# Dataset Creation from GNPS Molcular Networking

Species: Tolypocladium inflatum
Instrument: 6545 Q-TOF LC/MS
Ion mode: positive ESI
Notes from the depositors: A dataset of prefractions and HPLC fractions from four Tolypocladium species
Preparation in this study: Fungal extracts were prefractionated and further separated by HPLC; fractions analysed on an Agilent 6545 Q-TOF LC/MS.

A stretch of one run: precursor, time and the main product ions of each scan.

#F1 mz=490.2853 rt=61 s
{"mzs": [89.0591,103.0385,133.0872,134.0877,163.0958,177.1121,178.1163,209.1353,323.1676,333.1712,383.0490,434.8022,447.7522], "intensities": [0.50,0.56,1.00,0.10,0.12,0.61,0.31,0.38,0.18,0.30,0.19,0.16,0.05]}

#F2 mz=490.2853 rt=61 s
{"mzs": [70.0661,87.0441,89.0584,103.0371,167.1173,343.7373,380.1872,435.2226], "intensities": [1.00,0.14,0.58,0.31,0.09,0.30,0.26,0.37]}

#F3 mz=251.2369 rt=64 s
{"mzs": [55.0546,70.0652,72.9382,84.9599,93.0697,128.9410], "intensities": [0.96,0.95,0.45,1.00,0.37,0.52]}

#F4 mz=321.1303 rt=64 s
{"mzs": [145.0640,220.9360,235.0848,270.1809,276.8208,303.1464,321.1328], "intensities": [0.06,0.24,0.07,0.08,0.14,0.05,1.00]}

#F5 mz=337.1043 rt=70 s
{"mzs": [59.0505,62.9285,64.9776,84.0816,84.9601,126.0541,160.0750,232.8185,247.8080,254.8423,299.2207,303.7704], "intensities": [0.85,0.59,0.62,1.00,0.32,0.42,0.57,0.52,0.53,0.93,0.25,0.18]}

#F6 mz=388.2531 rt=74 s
{"mzs": [55.0543,56.9657,57.0345,58.0734,114.9314,141.0678,173.9892], "intensities": [0.51,0.20,0.73,0.34,1.00,0.34,0.16]}

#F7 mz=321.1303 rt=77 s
{"mzs": [71.0852,186.9167,187.0563,199.8918,226.0053,304.8704,321.1331], "intensities": [0.26,0.10,0.19,0.18,0.04,0.06,1.00]}

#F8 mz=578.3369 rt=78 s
{"mzs": [175.0913,252.1471,265.1564,279.1396,295.1752,519.6736,532.7230,546.7053,561.3145], "intensities": [0.42,0.30,0.17,1.00,0.61,0.19,0.08,0.67,0.30]}

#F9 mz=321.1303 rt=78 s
{"mzs": [64.9768,188.9117,206.1565,250.3126,256.8479,276.8260,276.8770,278.7954,293.1735,307.1544,321.1284], "intensities": [0.15,0.12,0.07,0.03,0.08,0.06,0.37,0.38,0.19,0.34,1.00]}

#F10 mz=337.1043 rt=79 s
{"mzs": [72.0825,197.8972,204.8903,239.9192,242.8846,262.7878,266.8080,266.9206,298.8480,337.1065], "intensities": [0.33,0.25,0.74,0.43,0.15,0.48,0.34,0.35,0.05,1.00]}

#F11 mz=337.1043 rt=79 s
{"mzs": [55.0549,56.9651,91.0528,101.9496,140.9129,160.9149,194.8689], "intensities": [1.00,0.34,0.35,0.59,0.14,0.38,0.47]}

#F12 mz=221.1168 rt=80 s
{"mzs": [53.0392,55.0525,64.0313,65.0384,91.0503,93.0695,118.0384], "intensities": [1.00,0.89,0.45,0.48,0.39,0.42,0.62]}

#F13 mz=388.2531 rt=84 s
{"mzs": [89.0598,99.0447,181.9449,214.9412,268.8736], "intensities": [1.00,0.26,0.29,0.16,0.04]}

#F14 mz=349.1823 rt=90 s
{"mzs": [275.1638,276.8294,286.8766,302.8917,304.8173,325.1752,349.1853], "intensities": [0.22,0.18,0.18,0.15,0.16,0.19,1.00]}

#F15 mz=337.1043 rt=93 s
{"mzs": [89.0597,244.9170,275.8888,306.1426,307.1735,320.7571], "intensities": [0.55,0.95,0.28,1.00,0.37,0.56]}

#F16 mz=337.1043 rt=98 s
{"mzs": [84.9587,107.0864,137.0948,147.1168,159.0478,159.0905,183.1161,190.8481,204.8381,304.8305], "intensities": [0.71,0.40,1.00,0.36,0.66,0.15,0.36,0.25,0.15,0.05]}

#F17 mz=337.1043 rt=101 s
{"mzs": [129.9593,217.1813,221.2617,274.8056,276.1749,278.8130,300.8219,302.9300,320.0080], "intensities": [0.21,0.54,0.50,0.51,0.50,0.05,0.61,1.00,0.66]}

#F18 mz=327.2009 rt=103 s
{"mzs": [89.0591,133.0850,143.1161,242.8512,247.7242,256.8143,256.8469,286.8949,287.8503,293.8527,296.7347,309.1096], "intensities": [0.57,0.35,0.27,0.46,0.07,0.42,0.50,0.25,1.00,0.49,0.54,0.26]}

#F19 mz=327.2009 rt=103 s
{"mzs": [198.1329,205.8554,220.8419,252.8503,270.8449], "intensities": [0.05,0.47,0.27,1.00,0.29]}

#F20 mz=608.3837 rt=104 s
{"mzs": [61.0086,89.0593,133.0853,221.1352,223.1630,254.1441,265.1737,299.1122,503.3046,512.9304,520.9644,549.0714,592.3639], "intensities": [0.42,0.64,1.00,0.17,0.08,0.63,0.05,0.23,0.05,0.12,0.15,0.09,0.12]}

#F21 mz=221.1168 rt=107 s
{"mzs": [67.0552,71.0487,84.9595,149.9089,163.0401,167.0656,176.8848,179.1052,182.9768,188.8611,205.9058], "intensities": [0.48,0.69,0.69,0.26,0.71,0.19,0.71,1.00,0.04,0.91,0.55]}

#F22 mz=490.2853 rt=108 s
{"mzs": [89.0486,89.0602,103.0383,104.0418,131.0667,133.0847,147.0631,214.9140,236.0570,236.1006,412.2278,416.7469,422.1072,424.7741,455.2544,473.2532], "intensities": [0.20,1.00,0.26,0.27,0.06,0.50,0.04,0.40,0.20,0.25,0.22,0.15,0.08,0.11,0.06,0.23]}

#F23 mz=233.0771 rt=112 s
{"mzs": [57.0697,90.9749,127.8646,144.8674,151.8636,172.8607,179.1062,190.8481,194.9960], "intensities": [1.00,0.60,0.50,0.06,0.21,0.27,0.30,0.28,0.56]}

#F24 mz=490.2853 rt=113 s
{"mzs": [59.0515,89.0595,103.0393,177.1140,302.8470,393.1360], "intensities": [0.84,0.51,1.00,0.40,0.40,0.73]}

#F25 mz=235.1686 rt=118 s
{"mzs": [56.9651,72.9352,77.0373,85.0299,118.9075,126.0359,132.9033,162.9284], "intensities": [1.00,0.25,0.39,0.20,0.14,0.14,0.25,0.34]}

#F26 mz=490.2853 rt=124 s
{"mzs": [59.0491,103.0379,221.0392,279.8350,316.7561,319.1763], "intensities": [0.82,1.00,0.52,0.43,0.26,0.21]}

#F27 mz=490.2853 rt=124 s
{"mzs": [89.0591,254.8729,272.8135], "intensities": [0.24,0.33,1.00]}

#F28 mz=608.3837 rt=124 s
{"mzs": [133.0848,178.1194,265.1673,542.7422,565.6455,591.7245], "intensities": [1.00,0.27,0.82,0.49,0.53,0.32]}

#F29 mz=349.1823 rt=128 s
{"mzs": [89.0596,126.9707,174.9351,199.0923,205.1239,248.1029,324.1429,349.1845], "intensities": [0.19,0.12,0.04,0.12,0.05,0.22,0.06,1.00]}

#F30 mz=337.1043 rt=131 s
{"mzs": [114.9837,133.0867,251.8652], "intensities": [0.55,1.00,0.18]}

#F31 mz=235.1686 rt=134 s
{"mzs": [57.0688,69.0329,84.9590,111.0423,146.8401,161.8941,181.0545,189.8670,192.0809,192.1181,192.8847,203.0736,235.1714], "intensities": [0.90,0.62,0.09,0.12,0.09,0.35,0.10,0.43,1.00,0.06,0.32,0.09,0.38]}

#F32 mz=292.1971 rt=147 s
{"mzs": [55.0183,95.0848,96.9218,122.8878,131.0463,189.8601,198.9295,225.8743,234.1004], "intensities": [0.66,0.29,0.19,0.27,1.00,0.25,0.08,0.14,0.17]}

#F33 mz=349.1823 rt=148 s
{"mzs": [219.1245,226.8929,259.1651,288.0966,306.8561,330.8089,349.1846], "intensities": [0.10,0.07,0.14,0.07,0.02,0.16,1.00]}

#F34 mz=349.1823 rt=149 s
{"mzs": [84.9588,87.0431,116.9291,136.9235,215.0910,221.1323], "intensities": [0.38,1.00,0.60,0.24,0.24,0.35]}

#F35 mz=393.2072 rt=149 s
{"mzs": [129.1361,240.0681,248.1118,306.0877,311.2007,325.9467,328.8700,347.1458,349.1286,375.0882,377.7858,393.2093], "intensities": [0.19,0.19,0.16,0.08,0.14,0.22,0.07,0.06,0.03,0.06,0.30,1.00]}

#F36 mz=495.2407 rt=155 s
{"mzs": [136.9199,237.0724,279.8000,330.7625,383.7664,437.2433,495.2444], "intensities": [0.20,0.21,0.39,0.72,0.40,0.56,1.00]}

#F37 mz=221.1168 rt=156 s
{"mzs": [84.9598,90.9777,91.0524,119.0849,130.8658,133.1001,133.9474,145.0647,146.9329,153.1269,163.0401,188.8661,193.1211,206.9401], "intensities": [0.11,0.08,1.00,0.74,0.56,0.10,0.05,0.54,0.34,0.15,0.33,0.11,0.08,0.67]}

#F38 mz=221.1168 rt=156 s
{"mzs": [57.0706,65.9641,79.0533,91.0538,98.9185,118.0405,120.9547,122.9484,123.0431,137.0580,149.8735], "intensities": [0.44,0.86,1.00,0.60,0.86,0.14,0.37,0.37,0.63,0.30,0.27]}

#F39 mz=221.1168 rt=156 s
{"mzs": [59.9546,89.0388,112.9223,188.8336], "intensities": [0.13,1.00,0.20,0.45]}

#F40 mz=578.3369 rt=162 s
{"mzs": [133.0853,134.0881,134.1041,177.1120,191.0876,441.2749,512.7281,515.3087,522.1724,561.3074,562.3180,563.3247], "intensities": [1.00,0.43,0.07,0.19,0.17,0.05,0.24,0.13,0.10,0.09,0.09,0.28]}

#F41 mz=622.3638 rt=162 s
{"mzs": [59.0489,103.0368,133.0869,290.9288], "intensities": [1.00,0.14,0.23,0.13]}

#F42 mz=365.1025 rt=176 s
{"mzs": [59.0489,185.0413,220.9367,244.8180,252.0974,270.9829,271.2003,278.7493,291.1855,328.8460,347.8599,349.8060], "intensities": [0.43,1.00,0.19,0.37,0.05,0.19,0.04,0.16,0.11,0.75,0.25,0.08]}

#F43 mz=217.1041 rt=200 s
{"mzs": [56.9652,60.9870,98.9110,119.0613,120.9515], "intensities": [0.64,0.54,0.51,0.88,1.00]}

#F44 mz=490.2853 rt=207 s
{"mzs": [103.0380,133.0865,134.0881,220.1332,336.8652,349.1770,398.7928,431.5156,454.7677,473.2659,474.2823], "intensities": [0.85,1.00,0.17,0.05,0.22,0.14,0.09,0.07,0.14,0.31,0.06]}

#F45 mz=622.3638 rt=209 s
{"mzs": [105.0429,189.0605,456.7302], "intensities": [0.18,0.05,1.00]}

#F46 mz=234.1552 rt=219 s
{"mzs": [57.0705,59.0487,83.0514,137.9831,159.9117,179.1059,189.1247,190.0045,192.8567,194.9964,204.8310,209.1185], "intensities": [1.00,0.52,0.11,0.17,0.37,0.63,0.36,0.20,0.33,0.44,0.25,0.46]}

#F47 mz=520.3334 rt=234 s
{"mzs": [87.0443,89.0590,133.0851,177.1115,238.0692,293.1450,341.1804,362.7877,476.3305,503.3048,520.3284], "intensities": [0.10,0.32,1.00,0.22,0.22,0.08,0.05,0.13,0.07,0.16,0.56]}

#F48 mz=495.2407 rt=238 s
{"mzs": [89.0593,199.1311,221.1342,281.1206,313.2733,353.7954,367.9749,381.8157,410.8098,449.7842,453.7571,455.8045,459.1401,465.8169,495.2389], "intensities": [0.25,0.18,0.10,0.02,0.13,0.08,0.10,0.25,0.12,0.02,0.11,0.10,0.20,0.02,1.00]}

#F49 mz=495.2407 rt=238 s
{"mzs": [58.9603,89.0595,202.9198,314.8128,331.4026,350.0992,369.1259,375.1974,378.8463,437.2322,438.2397,495.2442], "intensities": [0.04,0.55,0.41,0.17,0.27,0.33,0.24,0.16,0.23,0.38,0.13,1.00]}

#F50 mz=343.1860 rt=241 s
{"mzs": [59.0501,140.9174,186.1254,245.1610,288.7408,329.1993], "intensities": [1.00,0.56,0.05,0.21,0.44,0.28]}

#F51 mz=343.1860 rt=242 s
{"mzs": [66.0426,127.8906,140.9169,144.9974,158.0723,170.1112,200.0839,227.8219,246.1271,329.2025], "intensities": [0.97,0.19,0.81,0.97,1.00,0.35,0.68,0.35,0.49,0.32]}

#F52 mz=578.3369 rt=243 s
{"mzs": [87.0426,89.0593,103.0370,252.8281,498.2266], "intensities": [0.18,0.22,1.00,0.32,0.12]}

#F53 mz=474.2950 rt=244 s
{"mzs": [84.9590,96.0123,122.9374,181.0670,216.9613,261.0923], "intensities": [0.84,0.59,1.00,0.30,0.26,0.11]}

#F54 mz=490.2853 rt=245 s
{"mzs": [84.9617,89.0595,90.9758,103.0407,180.9156,350.2682,352.1833,381.0426,411.8536,413.1675], "intensities": [0.05,1.00,0.80,0.33,0.29,0.50,0.31,0.72,0.16,0.40]}

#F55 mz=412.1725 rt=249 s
{"mzs": [89.0608,126.0521,135.0791,152.0320,168.0910,203.0542,204.0630,214.9192,253.1240,267.1351,280.1605,283.0947,283.1345,321.8014,328.1397,347.1275,356.0893,412.1700], "intensities": [0.66,0.30,0.11,0.12,0.38,0.51,0.35,0.66,0.20,0.32,0.32,0.60,0.48,0.16,0.11,0.45,0.62,1.00]}

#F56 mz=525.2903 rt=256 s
{"mzs": [326.8456,340.7976,340.8187,445.1465,463.2620,498.1186,508.2133,525.2949], "intensities": [1.00,0.90,0.14,0.43,0.90,0.61,0.73,0.50]}

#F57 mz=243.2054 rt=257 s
{"mzs": [142.0208,156.8898,172.8621,173.1200,201.9265,228.2316], "intensities": [0.17,0.33,1.00,0.21,0.62,0.37]}

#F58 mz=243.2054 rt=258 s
{"mzs": [58.0646,71.0136,72.9358,84.9603,107.8975,128.9434,131.0871,147.0869,148.0763,157.0887,161.1177,166.9499,172.1113,173.1196,174.1271,186.1305,187.1365,228.1745], "intensities": [0.04,0.13,0.10,0.14,0.06,0.07,0.07,0.08,0.11,0.06,0.05,0.09,1.00,0.26,0.06,0.08,0.08,0.15]}

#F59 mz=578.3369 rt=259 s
{"mzs": [89.0585,103.0796,133.0856,209.1000,235.1166,309.1908,363.0672,533.1309,534.7017,561.3174], "intensities": [0.35,0.28,0.92,0.42,0.27,0.20,0.14,0.05,0.09,1.00]}

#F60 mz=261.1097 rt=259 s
{"mzs": [133.8710,174.8841,188.8607,216.1790,218.8743], "intensities": [0.40,0.79,1.00,0.79,0.47]}

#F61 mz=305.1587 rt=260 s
{"mzs": [163.1090,183.0472,185.1217,195.1013,205.1092,214.0945,305.1575], "intensities": [0.16,0.39,1.00,0.28,0.50,0.54,0.50]}

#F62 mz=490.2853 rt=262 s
{"mzs": [59.0488,89.0587,90.0631,201.8989,324.2386,395.1582,427.1860,435.2231], "intensities": [0.42,0.78,1.00,0.65,0.29,0.46,0.10,0.22]}

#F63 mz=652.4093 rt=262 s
{"mzs": [89.0599,155.1191,525.2919,538.3758,572.3093], "intensities": [1.00,0.28,0.29,0.04,0.09]}

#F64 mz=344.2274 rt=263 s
{"mzs": [89.0602,128.0692,197.0919,219.1369,228.1741,240.1458,245.1147,258.8291,283.1724,287.8593,297.8337,301.1901,302.8156,305.0558], "intensities": [1.00,0.39,0.27,0.32,0.59,0.90,0.12,0.10,0.64,0.15,0.14,0.37,0.42,0.07]}

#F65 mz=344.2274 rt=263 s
{"mzs": [69.0674,84.9590,89.0597,99.0136,135.0439,189.1260,204.8903,204.9132,301.1517], "intensities": [0.17,1.00,0.43,0.82,0.85,0.27,0.59,0.35,0.47]}

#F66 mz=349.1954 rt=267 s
{"mzs": [71.0498,117.0693,149.1316,196.9455,216.9717,217.1202,229.0521,243.1765,257.1878,258.8291,275.1984,286.2202,286.7924,289.1783,302.8513,306.2226,333.2085,334.8152], "intensities": [0.99,0.71,0.18,0.23,0.18,0.11,0.23,0.27,0.20,0.34,0.26,0.29,0.30,0.27,0.44,0.14,1.00,0.08]}

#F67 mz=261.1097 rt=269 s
{"mzs": [57.0709,84.0811,88.9124,170.1042,170.1605,184.9111,215.0868], "intensities": [0.54,0.94,1.00,0.37,0.06,0.27,0.33]}

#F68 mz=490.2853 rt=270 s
{"mzs": [89.0596,133.0845,177.1122,191.0961,207.1198,215.1023,229.1561,235.1190,277.1338,288.9211,312.1928,354.8559,357.1980], "intensities": [0.98,0.46,1.00,0.41,0.35,0.29,0.28,0.32,0.85,0.50,0.45,0.16,0.20]}

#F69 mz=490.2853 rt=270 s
{"mzs": [73.0638,89.0593,111.0461,253.9771,294.8118,310.1739,311.1124], "intensities": [1.00,0.26,0.29,0.16,0.20,0.67,0.18]}

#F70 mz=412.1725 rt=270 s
{"mzs": [73.0297,89.0594,119.0861,133.0874,134.0891,137.0220,161.0434,177.1144,185.0913,192.0279,225.0787,233.0676,291.1013,295.1296,310.1386,381.1977,403.1777,412.1740], "intensities": [0.11,0.13,0.19,0.32,0.14,0.09,0.14,0.09,0.12,0.10,0.10,0.06,0.07,0.10,0.07,0.08,0.09,1.00]}

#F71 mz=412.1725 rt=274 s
{"mzs": [71.0479,73.0275,137.0964,189.0425,210.0994,213.1665,228.1082,241.0685,331.0399,354.8682,360.8393], "intensities": [0.51,0.26,0.18,0.20,1.00,0.55,0.57,0.85,0.34,0.11,0.27]}

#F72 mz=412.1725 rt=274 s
{"mzs": [53.0385,77.0372,83.0501,168.0862,199.9042,213.1242], "intensities": [0.89,0.75,0.08,0.64,1.00,0.42]}

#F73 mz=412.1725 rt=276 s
{"mzs": [56.9424,87.0427,119.0855,155.0412], "intensities": [0.11,1.00,0.49,0.25]}

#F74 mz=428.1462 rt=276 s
{"mzs": [89.0602,238.1709,326.1101,361.1822,388.1683], "intensities": [1.00,0.13,0.11,0.37,0.19]}
